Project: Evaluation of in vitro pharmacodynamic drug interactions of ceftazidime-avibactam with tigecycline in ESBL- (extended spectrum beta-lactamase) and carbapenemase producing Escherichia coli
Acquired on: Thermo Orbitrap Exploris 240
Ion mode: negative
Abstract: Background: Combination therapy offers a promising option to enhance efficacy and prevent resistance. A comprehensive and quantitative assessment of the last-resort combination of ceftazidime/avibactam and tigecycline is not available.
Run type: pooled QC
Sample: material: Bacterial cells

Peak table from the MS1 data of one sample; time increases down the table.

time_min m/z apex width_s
14.16 210.932 2.5e5 12
14.17 286.912 1.8e5 10
14.18 136.863 1.7e5 3
14.19 604.070 2.1e5 5
14.20 620.054 3.1e5 6
14.23 172.958 6.4e5 8
14.23 136.863 1.5e5 3
14.23 160.083 1.3e5 14
14.24 89.025 5.5e5 9
14.25 178.121 5.4e5 10
14.25 359.257 1.9e5 8
14.25 162.098 1.8e5 10
14.25 575.365 1.3e5 7
14.26 136.100 6.4e5 8
14.26 381.239 2.5e5 10
14.26 131.083 1.8e5 10
14.26 180.122 1.6e5 10
14.26 539.389 1.5e5 7
14.26 277.102 1.2e5 14
14.26 353.237 1.0e5 7
14.27 533.368 1.4e5 7
14.28 141.017 1.6e6 3
14.28 73.030 4.4e5 13
14.28 742.068 4.3e5 7
14.28 375.219 1.2e5 10
14.29 194.906 8.5e5 4
14.29 136.863 1.6e5 12
14.30 131.035 1.0e5 13
14.31 123.902 1.0e6 27
14.31 132.868 6.6e5 11
14.32 89.025 5.1e5 6
14.32 261.128 3.4e5 18
14.34 83.025 7.2e5 11
14.34 106.041 4.3e5 3
14.35 237.083 1.2e5 17
14.37 73.030 4.1e5 10
14.39 60.017 2.3e6 4
14.39 141.017 1.6e6 6
14.39 146.966 5.2e5 16
14.39 179.038 2.0e5 55
14.41 61.018 1.8e6 21
14.41 194.906 1.4e6 7
14.43 89.025 4.8e5 3
14.43 125.900 3.6e5 7
14.44 133.014 4.6e5 14
14.47 61.018 1.7e6 4
14.47 146.966 3.3e5 4
14.51 73.030 4.2e5 6
14.51 91.030 1.2e5 25
14.52 141.017 1.7e6 8
14.52 134.895 5.1e5 3
14.52 89.025 5.0e5 6
14.52 136.863 1.7e5 5
14.53 83.025 6.7e5 17
14.53 132.868 6.4e5 6
14.54 170.834 1.2e5 6
14.55 195.906 5.0e5 9
14.55 134.895 5.0e5 4
14.55 305.069 2.2e5 8
14.56 61.018 1.7e6 5
14.56 133.015 7.9e5 4
14.56 151.119 2.1e5 2
14.56 611.145 1.9e5 8
14.56 192.912 1.6e5 9
14.56 136.863 1.5e5 20
14.57 166.975 7.4e5 4
14.57 78.959 5.9e5 6
14.57 246.062 5.7e5 9
14.57 191.020 3.5e5 6
14.57 228.052 2.5e5 9
14.57 244.953 1.6e5 4
14.58 133.014 9.7e5 13
14.60 442.018 4.7e5 9
14.62 60.017 2.3e6 4
14.63 145.098 1.8e6 3
14.64 73.030 4.1e5 11
14.64 125.900 3.7e5 19
14.65 60.017 2.2e6 3
14.66 325.084 2.5e5 8
14.66 150.115 2.0e5 9
14.66 227.102 1.4e5 13
14.66 319.064 1.2e5 8
14.68 61.018 1.7e6 5
14.68 233.122 3.1e5 11
14.68 160.083 1.2e5 9
14.68 249.096 1.1e5 10
14.69 172.958 8.4e5 15
14.69 146.966 7.1e5 11
14.70 61.018 1.7e6 3
14.71 61.018 1.8e6 3
14.71 314.931 1.3e5 28
14.72 194.906 1.2e6 6
14.73 61.018 1.7e6 2
14.75 60.017 2.2e6 4
14.75 73.030 4.3e5 10
14.76 106.041 8.0e5 4
14.79 194.906 1.7e6 4
14.79 278.001 2.5e5 60
14.79 482.962 1.9e5 13
14.80 402.996 2.8e5 6
14.81 579.027 7.7e5 6
14.81 289.010 1.5e5 6
14.81 601.009 1.3e5 6
14.85 125.900 3.2e5 4
14.86 60.017 2.3e6 4
14.86 194.906 2.1e6 8
14.90 125.900 3.6e5 4
14.91 172.958 6.3e5 6
14.92 83.025 7.9e5 17
14.92 106.041 7.0e5 3
14.92 65.015 4.0e5 45
14.92 91.030 1.5e5 100
14.93 141.017 1.6e6 13
14.97 60.017 2.2e6 3
14.99 313.931 2.9e5 22
15.00 83.025 6.7e5 3
15.00 106.041 5.7e5 3
15.00 179.038 1.8e5 15
15.01 136.863 2.1e5 10
15.05 136.863 2.2e5 18
15.05 763.697 1.7e5 6
15.07 60.017 2.3e6 3
15.07 132.868 8.5e5 9
15.07 89.024 5.6e5 8
15.07 112.937 1.1e5 6
15.09 134.895 5.6e5 23
15.09 165.020 3.9e5 11
15.11 61.018 1.9e6 7
15.11 170.834 3.2e5 94
15.12 60.017 2.3e6 2
15.12 66.241 1.3e5 3
15.13 614.641 4.9e5 9
15.13 184.986 3.2e5 41
15.14 106.041 6.5e5 3
15.14 191.020 6.3e5 6
15.14 133.992 1.2e5 21
15.15 606.655 8.9e5 9
15.15 66.186 3.4e5 7
15.15 617.645 3.1e5 9
15.15 625.632 3.0e5 9
15.15 136.892 2.1e5 31
15.15 636.623 2.0e5 9
15.15 172.830 1.8e5 12
15.15 306.077 1.5e5 9
15.15 628.636 1.3e5 10
15.15 644.610 1.1e5 9
15.16 129.020 1.1e5 6
15.16 182.922 1.0e5 52
15.17 134.895 6.5e5 5
15.17 165.020 3.6e5 7
15.17 180.924 2.9e5 226
15.17 179.038 2.0e5 21
15.18 208.935 1.0e6 50
15.18 168.836 2.2e5 14
15.19 123.902 9.8e5 70
15.19 844.723 4.6e5 8
15.19 125.900 3.7e5 16
15.22 763.697 1.0e5 6
15.23 60.017 2.2e6 3
15.23 132.868 7.2e5 7
15.25 60.017 2.3e6 3
15.27 132.868 7.5e5 9
15.27 73.030 4.0e5 5
15.27 146.966 2.8e5 13
15.29 172.958 6.0e5 3
15.31 61.018 1.7e6 3
15.31 106.041 3.8e5 7
15.34 61.018 1.7e6 6
15.34 172.958 5.8e5 5
15.34 73.030 4.2e5 4
15.34 125.900 3.4e5 22
15.39 89.025 5.1e5 12
15.40 860.220 1.8e5 7
15.41 132.868 7.9e5 6
15.41 172.958 6.2e5 8
15.41 136.863 1.9e5 11
15.43 61.018 1.7e6 6
15.43 438.585 7.8e5 8
15.44 169.834 1.1e5 31
15.45 106.041 9.1e5 3
15.45 83.025 8.4e5 38
15.45 134.895 3.7e5 6
15.47 60.017 2.2e6 3
15.47 237.871 1.6e5 23
15.47 234.872 1.5e5 25
15.48 560.145 1.2e5 6
15.49 61.018 1.7e6 4
15.50 165.020 3.5e5 18
15.50 240.871 2.4e5 23
15.50 159.894 1.0e5 8
15.51 60.017 2.2e6 3
15.51 89.025 5.3e5 4
15.51 162.894 1.7e5 23
15.51 238.870 1.7e5 21
15.51 160.893 1.3e5 22
15.52 134.895 3.5e5 18
15.55 60.017 2.3e6 3
15.55 61.018 1.8e6 5
15.55 141.017 1.5e6 4
15.56 136.863 2.0e5 11
